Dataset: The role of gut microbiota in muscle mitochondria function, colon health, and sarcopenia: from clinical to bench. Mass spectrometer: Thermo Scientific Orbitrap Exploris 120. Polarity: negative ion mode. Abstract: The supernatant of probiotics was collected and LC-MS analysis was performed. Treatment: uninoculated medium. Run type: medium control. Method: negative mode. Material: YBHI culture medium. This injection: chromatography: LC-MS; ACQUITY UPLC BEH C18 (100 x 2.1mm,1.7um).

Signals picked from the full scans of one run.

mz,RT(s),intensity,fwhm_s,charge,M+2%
111.0,136,3.6e6,3,-,-
197.1,136,3.5e6,3,1,-
314.1,137,1.7e7,3,1,-
265.1,137,7.0e6,3,1,-
745.4,137,5.1e6,3,1,15
227.1,138,1.5e7,5,1,-
887.5,139,6.2e6,6,1,16
431.2,139,4.3e6,3,1,-
245.1,139,3.7e6,5,1,-
362.1,140,3.9e6,3,1,29
201.1,141,6.5e7,4,1,1
231.1,141,4.9e7,5,1,-
326.2,141,2.9e7,3,1,-
586.3,141,1.6e7,3,1,7
235.1,141,1.4e7,4,1,-
491.2,141,6.0e6,3,1,-
558.3,141,5.4e6,3,1,-
187.1,141,4.2e6,5,-,-
259.1,142,6.1e7,3,1,-
221.1,142,1.5e7,3,1,-
519.2,142,1.5e7,3,1,8
305.1,142,5.5e6,3,1,-
572.2,142,6.8e6,3,1,-
251.1,142,5.3e6,4,1,-
312.2,143,1.4e7,3,1,-
316.2,143,1.3e7,7,1,6
286.2,143,1.1e7,5,1,1
261.1,144,7.7e6,5,1,-
300.2,144,5.7e6,7,1,-
130.1,144,5.6e6,5,-,-
219.1,145,4.4e6,3,1,-
227.1,146,1.1e8,2,1,-
455.2,147,8.3e7,3,1,4
540.3,147,9.7e6,4,1,-
347.1,147,3.8e6,3,-,-
183.1,147,3.6e6,4,-,-
241.1,148,1.3e7,5,-,-
459.2,148,1.1e7,5,1,-
407.2,149,3.9e6,5,1,-
326.2,150,1.1e7,5,1,2
251.1,150,6.7e6,3,1,-
163.1,150,5.4e6,3,-,-
383.2,151,4.3e7,4,1,3
119.0,151,2.3e7,8,1,-
342.2,151,7.1e6,5,-,-
130.1,151,6.2e6,3,-,-
231.1,152,2.2e7,4,1,-
441.2,152,8.6e6,5,1,5
411.2,152,4.3e6,4,1,-
298.1,154,6.6e6,3,-,-
516.2,154,5.4e6,8,1,-
241.1,154,1.3e7,3,1,-
213.1,154,8.7e6,5,-,-
286.2,154,5.2e6,5,1,-
421.2,154,3.2e6,3,1,30
391.2,155,7.3e6,4,1,-
625.3,155,6.7e6,4,1,-
393.2,155,3.3e6,3,-,-
164.1,156,8.2e8,3,1,-
302.2,156,2.2e7,3,1,18
427.2,156,6.9e6,3,1,-
113.0,156,5.1e6,7,-,-
101.0,156,4.5e6,11,-,-
275.1,156,4.2e6,3,-,-
429.2,156,3.6e6,3,1,-
344.1,157,1.1e8,3,1,2
179.1,157,6.8e7,3,1,-
147.0,157,6.0e7,3,1,2
367.2,157,2.8e7,6,-,-
215.0,157,2.7e7,6,1,-
342.2,157,2.2e7,3,-,-
249.1,157,2.1e7,3,1,-
291.1,157,1.6e7,3,-,-
163.1,157,1.5e7,3,-,-
161.0,157,7.9e6,3,-,-
330.1,157,7.7e6,3,1,-
272.2,157,6.7e6,6,1,-
71.0,157,6.6e6,7,-,-
72.0,157,3.6e6,3,-,-
143.1,157,3.4e6,7,-,-
190.1,157,3.3e6,3,-,-
201.1,158,9.9e7,3,1,-
381.2,158,2.1e7,3,1,-
203.1,159,1.7e8,3,1,-
173.1,159,1.6e7,3,1,-
407.2,159,4.3e6,3,1,14
368.2,159,4.1e6,6,1,-
193.1,159,3.5e6,4,-,-
217.1,160,4.1e8,3,1,-
187.1,160,2.0e8,3,1,-
494.3,160,8.0e7,3,1,3
281.1,160,2.2e7,3,-,-
310.2,160,1.9e7,3,1,-
397.2,160,1.3e7,5,1,-
213.1,160,1.2e7,3,-,-
282.1,160,1.0e7,3,1,17
343.2,160,7.7e6,3,-,-
324.2,160,5.2e6,4,-,-
426.2,160,3.3e6,3,-,-
130.1,160,6.8e8,3,1,-
298.1,160,1.8e7,5,1,-
221.1,160,1.7e7,3,-,-
292.1,160,1.0e7,3,-,-
516.3,160,8.5e6,3,1,-
435.2,160,5.4e6,4,1,-
116.1,160,4.7e6,3,-,-
259.1,160,3.5e6,3,-,-
133.1,160,3.3e6,3,-,-
332.2,161,2.7e7,3,1,5
560.3,161,2.7e7,4,1,7
401.2,161,4.9e6,3,1,-
357.2,161,4.7e6,4,-,-
75.0,161,4.2e6,5,-,-
258.1,162,4.2e6,4,-,-
225.1,162,4.6e7,3,1,-
219.1,162,3.1e7,3,1,-
227.1,162,2.9e7,7,1,-
687.4,163,7.5e6,6,1,9
119.0,163,4.0e7,5,1,-
160.1,163,4.3e6,5,-,-
278.1,163,3.4e6,4,1,-
328.1,164,1.1e7,5,-,-
302.2,165,7.5e6,3,1,-
436.2,165,3.5e6,3,-,-
130.1,166,2.9e8,3,1,-
218.1,166,3.7e7,3,-,-
173.1,166,6.1e6,3,-,-
231.9,166,4.0e6,5,-,-
395.2,167,2.6e7,3,1,5
201.1,167,7.0e6,3,1,-
298.1,167,6.6e6,3,-,-
310.2,167,4.1e6,3,1,-
390.2,167,3.3e6,3,-,-
114.0,167,3.9e6,3,-,-
528.3,168,3.2e7,5,1,6
211.1,168,1.7e7,3,1,-
545.3,168,3.3e6,5,1,-
366.2,168,3.1e6,3,-,-
146.0,169,6.1e6,4,-,-
207.1,169,4.3e6,7,1,-
650.4,170,4.6e7,3,1,8
657.3,170,9.2e6,3,1,-
328.2,171,6.7e7,3,1,2
235.1,171,1.1e7,3,1,-
231.1,171,8.9e6,3,1,-
305.0,171,8.5e6,3,1,-
237.1,171,4.2e6,3,1,-
251.1,171,4.1e6,3,1,-
187.1,171,8.8e7,3,1,1
148.0,171,5.5e7,4,-,-
318.2,171,1.8e7,4,1,-
284.1,171,1.6e7,3,1,-
803.4,171,6.4e6,3,1,15
516.3,171,3.7e6,5,-,-
425.2,172,3.2e6,3,1,-
457.2,173,1.5e7,3,1,3
369.2,173,4.4e6,3,-,-
211.1,173,3.6e6,3,-,-
173.1,174,2.6e7,3,1,-
149.0,174,3.6e6,9,-,-
353.2,175,3.9e6,3,-,-
1098.6,175,3.3e6,3,1,28
213.1,175,1.1e7,3,1,-
258.1,176,7.6e7,4,1,1
322.1,176,5.3e6,3,1,-
393.2,176,4.8e6,4,1,-
215.0,176,4.4e6,4,-,-
203.1,177,8.7e7,3,1,2
288.2,177,1.6e7,4,1,-
261.1,177,6.1e6,3,-,-
71.0,177,5.1e6,9,-,-
113.0,177,5.0e6,9,-,-
119.0,177,4.9e6,9,-,-
101.0,177,4.7e6,10,-,-
383.2,177,4.1e6,3,1,-
161.0,177,3.2e6,10,-,-
199.1,177,3.3e7,2,-,-
443.2,177,1.8e7,3,-,-
160.1,177,9.6e6,3,-,-
124.0,177,3.3e6,3,1,-
225.1,178,1.2e7,3,-,-
429.2,178,3.5e6,3,1,-
199.1,179,1.9e8,3,1,-
399.2,179,5.5e7,3,1,3
379.1,179,1.9e7,4,1,5
444.2,179,4.7e6,5,1,7
244.1,180,6.7e7,5,1,-
364.2,180,3.6e7,3,1,-
221.1,180,9.4e6,6,1,-
116.1,181,1.7e8,3,1,-
356.2,181,1.5e8,3,1,3
267.1,181,4.2e7,3,1,-
304.2,181,2.3e7,3,1,-
105.0,181,2.3e7,3,1,-
296.1,181,2.1e7,3,1,3
179.1,181,1.9e7,9,-,-
314.1,181,1.5e7,3,1,-
427.2,181,1.2e7,3,1,-
363.2,181,5.2e6,3,-,-
630.3,181,5.0e6,3,1,19
